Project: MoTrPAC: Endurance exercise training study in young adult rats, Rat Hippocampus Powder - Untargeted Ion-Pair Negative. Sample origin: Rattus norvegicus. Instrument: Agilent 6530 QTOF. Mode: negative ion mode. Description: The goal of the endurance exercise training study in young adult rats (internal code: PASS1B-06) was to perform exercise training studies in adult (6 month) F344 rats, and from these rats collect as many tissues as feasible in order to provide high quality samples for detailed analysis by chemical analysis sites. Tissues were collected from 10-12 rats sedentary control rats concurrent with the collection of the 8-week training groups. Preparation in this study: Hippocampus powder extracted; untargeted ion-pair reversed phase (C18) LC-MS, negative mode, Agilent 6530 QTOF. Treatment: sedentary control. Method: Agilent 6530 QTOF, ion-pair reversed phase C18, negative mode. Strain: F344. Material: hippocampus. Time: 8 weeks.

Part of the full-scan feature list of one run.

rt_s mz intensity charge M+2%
467 903.011 2.5e3 - -
467 812.981 2.0e3 - -
467 722.950 1.7e3 - -
467 1026.943 1.6e3 - -
467 790.998 1.2e3 - -
467 447.031 1.1e3 - -
467 1116.971 9.9e2 - -
468 552.952 2.4e3 - -
468 445.950 1.6e3 - -
468 508.987 1.4e3 - -
468 276.941 1.4e3 - -
468 178.885 9.9e2 - -
469 967.019 1.6e3 1 -
469 898.969 1.4e3 - -
469 887.052 1.0e3 - -
469 700.967 1.0e3 - -
470 706.990 4.3e3 1 -
470 775.038 3.4e3 - -
470 989.001 1.8e3 - -
470 1068.967 1.5e3 - -
470 702.139 1.3e3 - -
470 1137.021 1.2e3 - -
470 945.036 1.1e3 - -
471 420.999 3.6e3 - -
471 1009.045 3.6e3 1 25
471 599.986 3.1e3 - -
471 876.988 2.6e3 - -
471 797.020 2.6e3 - -
471 1121.055 2.4e3 1 -
471 427.013 2.0e3 - -
471 855.004 1.8e3 - -
471 865.070 1.8e3 - -
471 553.048 1.7e3 - -
471 791.970 1.2e3 - -
471 634.964 1.2e3 - -
471 1046.990 1.1e3 - -
471 1049.021 1.1e3 - -
471 615.954 1.1e3 - -
471 630.104 1.1e3 - -
472 1031.026 4.7e3 - -
472 605.040 3.9e3 1 -
472 422.955 3.7e3 - -
472 691.028 3.0e3 1 -
472 1053.005 2.7e3 - -
472 536.991 2.3e3 - -
472 449.058 2.2e3 - -
472 1099.073 2.1e3 - -
472 612.981 2.0e3 - -
472 789.005 1.4e3 - -
472 1091.050 1.3e3 - -
472 883.007 1.2e3 - -
472 745.029 1.2e3 - -
472 593.972 1.0e3 - -
473 754.024 3.5e3 1 -
473 951.058 2.9e3 1 -
473 502.999 2.0e3 - -
473 429.989 1.5e3 - -
473 959.000 1.5e3 - -
473 627.021 1.4e3 - -
473 520.981 1.3e3 - -
473 1074.993 1.0e3 - -
473 1094.022 9.9e2 - -
474 767.021 2.0e3 1 -
474 946.012 1.8e3 - -
474 1113.039 1.5e3 1 -
474 748.004 1.1e3 - -
474 939.988 1.0e3 - -
474 442.988 1.0e3 - -
475 524.981 1.5e3 - -
475 481.017 1.2e3 - -
477 1032.027 1.8e3 - -
477 878.003 1.6e3 - -
477 1054.010 1.4e3 - -
478 1056.041 4.5e3 1 -
478 1078.022 3.4e3 - -
478 1071.052 3.2e3 1 -
478 1041.029 2.5e3 - -
478 422.924 2.4e3 - -
478 1093.035 2.1e3 1 -
478 493.996 2.0e3 - -
478 923.993 1.7e3 - -
479 1049.070 4.5e3 1 -
479 733.031 4.2e3 1 -
479 1043.061 3.6e3 1 18
479 431.988 2.7e3 - -
479 939.006 2.4e3 - -
479 895.046 2.4e3 - -
479 902.011 2.1e3 - -
479 1124.011 1.7e3 - -
479 538.983 1.7e3 - -
479 880.034 1.6e3 - -
479 801.990 1.1e3 - -
479 410.006 1.1e3 - -
479 739.001 1.1e3 - -
480 717.019 4.0e3 1 -
480 363.029 3.9e3 - -
480 1065.043 3.2e3 - -
480 754.008 3.1e3 - -
480 268.897 2.5e3 - -
480 917.022 2.4e3 - -
